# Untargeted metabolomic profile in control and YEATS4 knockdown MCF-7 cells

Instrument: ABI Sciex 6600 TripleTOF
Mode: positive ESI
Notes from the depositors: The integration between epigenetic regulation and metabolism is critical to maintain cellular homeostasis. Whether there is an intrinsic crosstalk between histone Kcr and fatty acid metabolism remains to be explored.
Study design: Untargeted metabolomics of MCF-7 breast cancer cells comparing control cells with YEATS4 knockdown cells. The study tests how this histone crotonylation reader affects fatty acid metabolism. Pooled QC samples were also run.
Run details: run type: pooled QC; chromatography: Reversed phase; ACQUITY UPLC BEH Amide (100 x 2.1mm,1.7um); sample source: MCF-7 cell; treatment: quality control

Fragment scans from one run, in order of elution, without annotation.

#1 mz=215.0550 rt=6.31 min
strong (>30%): 74.026
medium (5-30%): 70.030 88.041
weak (<5%): 43.019 46.034 58.066 86.008 95.039 98.062 99.003 104.073 110.979 141.055 153.031 178.813 187.026

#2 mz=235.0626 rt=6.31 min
strong (>30%): 41.038 44.904 45.038 46.950 49.042 60.035 78.019 81.025 83.049 84.050 101.061 102.055 110.072 111.058 126.019 130.052 155.075 156.085 174.092 175.905 180.056 180.231

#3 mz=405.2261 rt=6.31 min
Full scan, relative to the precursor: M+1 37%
strong (>30%): 405.226
medium (5-30%): 70.064 74.061 158.097 175.125 179.058 213.092 233.067 259.146 352.172 387.207
weak (<5%): 112.089 116.073 130.066 144.082 162.028 199.110 227.120 241.137 245.131 308.108 361.199

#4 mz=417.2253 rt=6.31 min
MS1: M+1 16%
strong (>30%): 203.160 417.224
medium (5-30%): 46.066 70.068 88.041 116.075 158.095 215.074 273.128 347.166 405.229
weak (<5%): 100.045 115.089 140.123 141.103 175.125 231.102 255.117 256.101 330.145 373.234 399.220

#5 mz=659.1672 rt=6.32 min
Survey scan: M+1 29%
strong (>30%): 352.064
medium (5-30%): 330.086 417.221
weak (<5%): 203.160 223.021 641.140

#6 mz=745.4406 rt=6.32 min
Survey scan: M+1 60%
strong (>30%): 745.439
weak (<5%): 244.177 352.072 389.175 456.337 502.256

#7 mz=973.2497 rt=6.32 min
strong (>30%): 666.168 745.447
medium (5-30%): 649.122
weak (<5%): 176.873 178.169 193.027 217.121 227.898 231.266 244.166 257.752 258.204 268.006 272.154 277.159 292.253 346.046 389.209 440.331 444.535 462.687 973.245

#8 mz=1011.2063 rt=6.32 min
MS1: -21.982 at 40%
strong (>30%): 704.117 1011.199
medium (5-30%): 153.008 330.101 380.261 623.924 666.161 703.106 778.435 781.358 889.134 973.569
weak (<5%): 181.819 204.806 209.897 217.218 223.922 244.865 257.141 259.728 264.122 266.767

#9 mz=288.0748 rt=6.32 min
strong (>30%): 110.074 156.083
medium (5-30%): 70.070 81.072 83.065 139.044 185.050 222.101 222.897 225.001 225.203 226.271 227.169 242.076
weak (<5%): 69.051 70.965 85.030 88.076 95.061 112.078 114.975 116.069

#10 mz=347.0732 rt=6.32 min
strong (>30%): 70.067 84.046 110.072 115.035 130.052 147.083 156.078 170.009 170.993 173.096 180.983 183.988 200.047 218.827
medium (5-30%): 124.013 134.033 136.946 150.099 155.081 156.975 157.103 159.045

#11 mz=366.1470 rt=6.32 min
strong (>30%): 117.041 130.054 220.070
medium (5-30%): 59.059 76.039 84.048 99.026 112.039 116.022 129.068 134.068 144.016 145.037 162.030 163.051 174.027 177.038 179.050 202.060 237.105 291.121 306.103

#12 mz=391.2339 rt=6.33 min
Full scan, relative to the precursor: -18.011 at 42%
strong (>30%): 74.064 84.085 129.108 130.089 147.116 149.028 248.169 355.207 391.238
medium (5-30%): 57.072 71.087 99.093 101.111 116.070 144.074 167.039 199.122 212.149 227.116 230.159 366.120 373.215
